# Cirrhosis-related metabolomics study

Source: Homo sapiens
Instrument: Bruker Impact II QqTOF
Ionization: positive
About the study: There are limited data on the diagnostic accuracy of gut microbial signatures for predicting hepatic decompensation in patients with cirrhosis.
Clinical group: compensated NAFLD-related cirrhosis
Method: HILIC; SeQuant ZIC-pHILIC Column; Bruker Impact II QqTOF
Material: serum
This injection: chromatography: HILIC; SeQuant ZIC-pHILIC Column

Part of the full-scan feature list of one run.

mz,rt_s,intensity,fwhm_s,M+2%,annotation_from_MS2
219.123,161,2.8e4,15,-,C10H19O5+
201.113,161,2.7e4,24,-,C10H17O4+
209.139,161,1.8e4,18,-,C9H21O5+
301.202,161,1.0e4,15,-,
179.129,161,8.7e3,15,-,
388.254,161,5.9e3,18,-,
442.162,161,4.3e3,18,-,
319.212,161,4.2e3,12,-,C16H31O6+
415.233,161,3.9e3,15,-,
216.160,161,3.6e3,15,-,C11H22NO3+
422.239,161,3.6e3,15,-,
665.245,161,3.5e3,42,-,
295.176,161,3.5e3,15,-,
474.292,161,2.6e3,12,-,
300.202,164,1.4e4,15,-,C12H26O7 [M+NH4]+
283.176,164,1.0e4,15,-,
344.228,164,7.9e3,18,-,C14H30O8 [M+NH4]+
269.176,164,5.7e3,12,-,
316.118,164,5.0e3,12,-,
342.213,164,3.9e3,12,-,
471.178,164,3.5e3,63,-,
430.264,164,3.3e3,15,-,
105.092,164,3.2e3,9,-,
584.264,164,2.7e3,125,-,
362.117,167,9.2e4,30,7,C17H19N3O4S [M+H]+
223.097,167,1.5e4,12,-,
287.186,167,1.3e4,15,-,C15H27O5+
244.192,167,9.7e3,12,-,C13H26NO3+
226.181,167,7.8e3,12,-,
181.086,167,6.8e3,15,-,C10H13O3+
305.196,167,6.2e3,12,-,
190.108,167,4.4e3,65,-,C8H16NO4+
187.097,170,2.8e5,15,1,C9H15O4+
169.087,170,1.0e5,15,-,C9H13O3+
204.124,170,5.6e4,15,-,C9H18NO4+
123.081,170,5.0e4,15,-,C8H11O+
239.149,170,4.4e4,15,-,
151.076,170,4.1e4,15,-,C9H11O2+
183.102,170,1.4e4,12,-,
141.092,170,8.8e3,21,-,
